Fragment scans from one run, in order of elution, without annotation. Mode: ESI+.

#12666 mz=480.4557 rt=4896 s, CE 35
463.317:31
462.262:100
449.162:8
444.435:15
438.509:22
435.345:22
423.440:10
422.063:9
421.016:21
420.203:17
392.394:8
379.084:8
348.248:9
318.820:11
305.298:7
296.133:9
209.100:9
188.034:8

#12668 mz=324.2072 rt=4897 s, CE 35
268.133:100

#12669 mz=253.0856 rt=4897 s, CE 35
240.964:6
238.061:24
235.232:30
224.907:12
217.091:18
211.173:12
197.071:27
195.063:15
193.089:8
178.961:8
177.028:8
175.006:6
165.140:8
151.067:100
147.154:8
129.032:15
122.868:7
108.974:7

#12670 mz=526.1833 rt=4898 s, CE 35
509.120:62
508.310:100
507.245:26
491.305:33
490.417:35
488.850:18
485.064:15
482.455:34
466.253:40
462.904:27
452.372:29
353.142:22
351.311:22
327.107:26
324.106:31
307.992:29
282.130:25
196.863:12

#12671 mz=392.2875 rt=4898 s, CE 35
375.184:7
374.302:52
357.254:14
356.222:8
350.150:5
343.419:9
328.755:8
315.038:10
296.985:6
279.931:29
278.198:5
225.141:6
185.163:8
166.926:15
150.093:41
149.035:100
139.126:5
136.880:9

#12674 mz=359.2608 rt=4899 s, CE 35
341.275:100
340.405:12
323.145:3
313.077:5
279.133:3
255.268:3
251.307:9
233.238:4

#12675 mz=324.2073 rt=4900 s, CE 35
268.190:100
212.063:3

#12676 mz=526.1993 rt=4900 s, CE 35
509.581:46
508.408:100
507.668:73
493.988:30
490.537:38
487.890:24
480.316:37
465.454:60
440.257:41
438.309:24
412.102:32
409.303:27
393.358:99
367.324:27
358.114:51
352.097:28
294.325:38
233.911:25

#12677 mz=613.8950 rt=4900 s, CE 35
595.933:76
595.112:100
553.315:28
539.523:87
525.433:38
519.420:34
502.382:25
483.181:57
425.513:42
394.088:28
393.176:26
381.436:63
363.263:41
351.240:55
308.346:49
283.168:35
226.966:35
193.178:35

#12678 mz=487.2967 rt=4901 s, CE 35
471.105:5
470.189:10
453.216:4
452.518:3
443.247:4
442.104:4
432.136:100
431.176:11
376.216:30
375.180:17

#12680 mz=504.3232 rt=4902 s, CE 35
487.157:100

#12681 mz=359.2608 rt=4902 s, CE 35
342.174:6
341.152:100
323.185:8
301.103:3
265.177:6
251.277:13

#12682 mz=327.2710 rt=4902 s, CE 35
311.184:100
297.178:10
293.143:6
287.854:8
283.198:9
265.247:5
255.185:14
252.959:32
250.948:22
249.090:7
239.080:6
215.127:4
197.142:6
182.963:9
181.011:5
177.026:5
174.959:6
157.127:6

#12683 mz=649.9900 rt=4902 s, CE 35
632.309:73
631.535:100
630.416:33
614.363:30
603.298:78
595.547:26
589.394:76
575.498:54
533.201:45
521.033:44
519.507:38
501.145:56
465.305:25
454.350:25
449.282:25
437.330:38
421.214:59
291.322:44

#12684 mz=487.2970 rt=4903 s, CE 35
470.434:6
442.200:6
438.986:5
432.268:100
431.139:17
393.470:4
376.247:32
375.141:11

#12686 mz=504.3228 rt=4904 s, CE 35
487.211:100

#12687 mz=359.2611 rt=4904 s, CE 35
342.135:3
341.262:100
327.231:5
308.001:4
265.278:8
251.237:17
247.210:12
211.224:5
193.218:3
186.991:3
137.094:6

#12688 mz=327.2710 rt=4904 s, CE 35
312.305:7
311.263:100
293.019:9
287.918:3
271.107:4
255.159:9
252.861:44
251.012:25
215.113:4
187.137:4
182.894:6
177.055:3
174.965:8
99.048:4

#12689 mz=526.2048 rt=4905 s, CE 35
509.185:51
507.914:100
495.013:49
490.389:20
480.018:16
466.488:40
425.302:23
411.490:18
409.168:28
368.338:32
365.381:24
353.366:50
326.977:28
311.131:20
305.191:17
293.067:17
252.962:27
194.835:18

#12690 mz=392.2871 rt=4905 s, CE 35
383.803:8
375.163:11
374.285:100
356.226:7
328.922:5
279.955:29
278.895:13
262.011:8
260.236:7
250.172:7
243.046:6
224.004:10
166.868:14
162.882:9
150.047:39
148.881:78
142.946:5
125.056:9

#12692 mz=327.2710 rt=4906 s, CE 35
311.205:100
293.312:6
287.972:4
255.213:11
252.957:49
250.873:27
215.237:6
198.953:4
197.134:3
183.061:5
174.919:7
171.118:4
137.079:5
110.919:3
99.044:3

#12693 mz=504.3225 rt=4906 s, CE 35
487.271:100
486.470:8

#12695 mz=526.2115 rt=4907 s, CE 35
510.431:15
509.007:35
508.078:100
490.911:14
484.223:23
483.465:17
480.032:11
465.323:17
445.068:23
439.483:13
436.134:20
396.160:16
381.214:23
338.198:16
327.174:17
323.170:17
295.308:26
281.179:23

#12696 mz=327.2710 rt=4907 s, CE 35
311.180:5
310.197:100
292.267:4
282.342:3
250.269:5
228.073:3
214.195:6
213.152:4
156.051:3
130.011:3

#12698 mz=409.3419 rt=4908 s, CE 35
392.305:46
391.339:100
375.318:4
374.334:75
357.374:8
356.346:22
351.303:4
349.135:3

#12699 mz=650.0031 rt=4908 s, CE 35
632.458:51
631.396:100
614.535:79
593.419:41
589.139:60
577.495:59
561.538:76
545.563:47
535.428:37
505.538:54
480.140:31
423.397:48
405.304:48
379.204:36
374.299:60
335.242:42
326.100:38
310.955:42

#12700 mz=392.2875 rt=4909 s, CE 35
375.099:26
374.310:94
356.828:22
343.337:7
333.156:6
332.160:6
319.277:5
281.035:8
279.961:23
265.962:12
247.253:10
239.100:5
184.823:12
169.081:8
168.135:11
167.135:33
149.897:46
148.913:100

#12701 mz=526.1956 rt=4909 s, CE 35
509.276:97
508.487:100
507.823:50
479.427:59
477.388:46
470.989:48
468.359:64
467.540:75
466.344:49
454.457:55
451.774:54
436.302:39
432.425:77
425.475:96
377.315:84
266.969:39
248.202:39
165.017:48

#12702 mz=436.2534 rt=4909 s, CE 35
426.902:51
419.227:44
417.873:87
401.062:51
395.195:34
384.900:28
378.421:46
376.298:38
373.096:34
332.342:58
296.247:32
295.311:100
272.286:34
201.071:41
197.065:28
187.003:35
156.870:45
135.024:28

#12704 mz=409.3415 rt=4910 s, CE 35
392.406:42
391.368:100
374.379:81
357.320:11
356.287:22
349.208:3
339.321:7

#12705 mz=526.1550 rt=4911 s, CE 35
509.372:58
508.368:100
507.474:36
495.186:20
481.402:34
480.164:23
467.386:27
465.401:20
452.427:17
441.323:29
425.401:32
411.253:15
395.438:15
392.815:15
355.355:19
338.947:17
315.245:17
301.367:25

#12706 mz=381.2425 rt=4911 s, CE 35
363.236:100
335.228:4
323.235:10
321.245:9
293.114:7

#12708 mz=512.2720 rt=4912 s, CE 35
495.215:66
494.428:100
477.494:15
472.388:17
467.030:16
454.449:25
449.467:17
438.090:16
424.244:18
379.223:22
348.293:56
340.294:16
306.066:16
280.944:16
251.164:19
246.188:16
236.194:22
225.062:18

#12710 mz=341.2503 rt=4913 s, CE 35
325.278:100
307.193:7

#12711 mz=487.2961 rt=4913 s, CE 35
431.134:100
375.254:43

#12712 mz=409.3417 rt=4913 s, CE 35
392.369:46
391.346:100
375.391:4
374.301:84
357.385:5
356.335:26
349.338:3
339.386:8
248.248:4

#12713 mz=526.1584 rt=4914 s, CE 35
509.220:53
507.984:100
506.734:12
491.284:15
467.384:19
462.403:9
439.431:12
438.037:9
435.205:9
423.490:10
413.175:14
365.235:13
353.435:13
351.168:15
307.307:15
305.192:20
202.963:12
177.090:12

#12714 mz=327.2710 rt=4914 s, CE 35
311.183:7
310.198:100
296.789:3
292.320:6
282.214:6
250.306:8
228.087:6
213.853:4

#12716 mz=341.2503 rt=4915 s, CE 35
323.213:100
305.211:4
134.965:4

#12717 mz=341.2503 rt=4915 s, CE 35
325.204:100
307.266:8

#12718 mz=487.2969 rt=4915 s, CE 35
469.012:3
431.133:100
375.148:36

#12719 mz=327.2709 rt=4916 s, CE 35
311.092:9
310.275:100
292.215:5
250.241:6
228.105:5
214.181:7
137.900:3
128.915:6

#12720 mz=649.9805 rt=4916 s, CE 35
632.501:37
631.501:100
613.925:32
593.505:51
590.719:26
589.464:47
588.408:23
575.458:30
517.334:50
505.284:21
490.138:32
489.524:32
459.226:27
452.501:29
390.825:25
307.115:25
245.184:20
237.186:22

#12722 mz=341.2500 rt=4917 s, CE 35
323.224:100
135.039:5

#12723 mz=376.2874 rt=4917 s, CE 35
366.747:9
359.375:13
358.686:100
340.803:35
334.309:6
331.189:12
323.136:7
320.221:38
316.125:6
312.024:19
298.715:8
297.034:6
291.087:5
263.966:5
257.122:7
232.075:5
226.246:17
137.092:8

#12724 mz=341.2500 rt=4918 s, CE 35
325.208:100
307.225:7

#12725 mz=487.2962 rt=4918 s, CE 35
441.086:3
431.172:100
375.205:39

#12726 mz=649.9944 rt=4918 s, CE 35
631.831:80
631.212:53
627.293:41
603.231:48
591.401:62
590.228:100
589.390:79
576.591:55
527.144:35
461.143:44
446.828:49
429.301:36
405.203:43
393.304:40
383.043:34
313.173:41
303.038:37
184.078:56

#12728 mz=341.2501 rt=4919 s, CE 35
323.264:100
305.220:3
135.075:3

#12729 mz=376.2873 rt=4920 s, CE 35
359.412:25
358.431:65
345.045:10
341.119:28
327.379:18
320.283:100
319.195:24
316.106:16
309.034:16
301.307:8
299.300:7
289.052:12
263.083:14
240.863:13
232.233:10
227.144:9
181.167:7
130.993:8

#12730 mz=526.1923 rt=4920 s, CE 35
509.309:100
508.378:68
507.465:85
488.826:19
484.565:45
481.998:18
481.118:25
480.282:55
477.031:18
465.413:52
437.067:49
435.095:37
423.409:35
421.104:21
405.772:17
396.132:23
311.269:28
291.172:17

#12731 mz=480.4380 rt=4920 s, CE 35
463.235:39
462.326:100
452.421:12
439.074:16
434.337:22
420.236:16
417.328:19
409.447:14
408.172:12
384.962:18
380.399:21
368.099:20
347.297:16
337.125:14
333.388:12
328.398:16
320.373:25
310.173:12

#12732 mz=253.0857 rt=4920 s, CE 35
238.147:20
235.218:57
234.126:7
225.229:24
217.215:8
211.060:13
199.036:5
197.085:14
195.178:19
193.196:9
177.144:5
176.071:5
151.964:11
150.967:100
149.178:8
137.021:6
129.046:6
125.053:7

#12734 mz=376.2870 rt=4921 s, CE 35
358.955:100
358.070:56
344.977:36
341.174:79
332.659:25
331.848:35
327.126:20
324.763:16
320.201:75
319.283:48
317.353:14
314.316:15
264.075:30
241.107:14
226.273:95
207.091:13
204.143:16
156.990:16

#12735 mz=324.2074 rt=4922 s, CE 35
268.113:100
212.129:3

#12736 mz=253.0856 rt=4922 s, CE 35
237.967:25
235.168:47
225.182:31
217.275:10
211.072:9
207.190:13
197.123:16
195.186:6
193.096:10
191.052:9
178.965:14
177.129:10
174.913:7
155.107:6
151.064:100
137.114:5
123.076:16
80.909:8

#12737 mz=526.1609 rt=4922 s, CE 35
509.118:83
507.996:50
507.180:92
491.317:61
467.404:100
453.388:74
438.076:21
437.291:22
419.376:33
409.293:24
396.303:22
389.334:28
379.096:23
353.293:45
335.317:26
324.709:23
293.289:24
237.163:31

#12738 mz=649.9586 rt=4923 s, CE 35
632.488:54
631.619:70
620.777:51
614.391:89
604.859:48
604.003:66
590.638:100
589.364:63
560.955:86
536.535:61
473.921:46
435.350:65
427.484:54
407.290:58
403.176:52
387.158:55
305.207:49
239.087:58

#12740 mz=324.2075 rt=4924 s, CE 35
268.187:100
212.097:3

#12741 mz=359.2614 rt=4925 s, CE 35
341.161:100
324.162:4
323.261:5
271.200:6
265.263:10
247.300:6

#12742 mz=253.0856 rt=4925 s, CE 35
238.160:24
235.153:69
225.120:32
223.757:6
211.222:5
209.256:7
197.179:15
195.099:14
193.115:9
175.206:8
169.099:9
152.058:5
151.046:100
129.006:18
124.984:5
123.107:7
106.983:10
102.998:6

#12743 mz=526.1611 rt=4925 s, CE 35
509.384:31
508.532:48
507.481:100
506.301:21
496.210:15
495.501:17
491.443:24
489.827:15
467.572:44
453.421:19
437.192:26
423.320:22
380.278:22
353.151:23
351.030:15
338.344:29
337.329:53
262.978:14

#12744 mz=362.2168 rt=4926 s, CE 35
345.068:25
344.295:100
333.321:23
331.140:8
327.135:10
326.356:8
304.208:8
302.106:13
298.701:7
292.228:7
274.113:16
243.304:9
222.169:9
187.152:7
175.181:18
169.172:7
123.021:11
114.865:9

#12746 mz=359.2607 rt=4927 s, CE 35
342.177:10
341.256:100
340.305:8
323.155:8
317.981:3
315.064:4
265.136:8
255.150:7
247.056:3
151.123:4

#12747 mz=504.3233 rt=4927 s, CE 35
487.128:100

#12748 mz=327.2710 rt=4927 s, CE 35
312.055:5
311.135:100
295.215:4
293.198:5
287.915:6
282.900:4
255.074:13
252.926:55
251.012:28
249.285:5
215.160:4
183.057:6
177.049:5
174.926:9
143.079:3
137.107:3
123.091:9

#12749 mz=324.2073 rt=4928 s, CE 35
268.207:100
212.110:3

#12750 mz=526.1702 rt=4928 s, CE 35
517.354:24
509.602:24
508.615:100
507.585:39
504.313:13
488.962:12
466.264:26
465.343:33
452.552:19
451.192:22
435.179:28
430.932:35
427.135:16
411.324:13
392.278:16
365.416:17
356.391:13
307.246:20

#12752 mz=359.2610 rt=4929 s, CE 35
341.348:100
340.664:24
323.236:4
265.306:8
251.133:6
247.162:7
227.124:3
181.196:3

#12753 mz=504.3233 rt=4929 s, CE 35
487.208:100

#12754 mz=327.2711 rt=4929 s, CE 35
312.105:6
311.153:100
296.866:4
293.226:3
283.053:6
255.232:13
252.902:32
250.958:20
197.163:3
187.236:3
182.994:5
181.084:5
174.899:5
136.998:5

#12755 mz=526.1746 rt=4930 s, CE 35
508.943:13
507.919:100
494.194:13
491.529:16
480.005:15
466.962:22
463.264:13
456.262:19
382.280:25
349.061:15
327.824:14
326.286:14
325.360:15
324.229:16
309.742:28
297.297:43
282.066:14
279.312:18

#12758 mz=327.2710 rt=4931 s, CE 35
311.233:100
310.336:5
297.127:8
287.922:3
283.146:7
255.161:23
252.948:37
250.995:35
249.215:5
197.035:9
186.976:3
183.110:7
177.021:4
174.811:10
137.056:9

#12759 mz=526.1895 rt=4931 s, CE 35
509.135:99
507.190:100
504.441:30
494.853:32
491.409:32
480.159:54
477.024:68
468.294:31
465.487:56
454.797:32
451.700:47
438.382:25
414.059:32
406.107:32
393.956:25
327.286:85
282.159:31
236.045:33

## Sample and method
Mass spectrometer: LTQ-FT (Thermo Fisher Scientific)
Run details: blank injection
Data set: LC-MS analysis of parsley
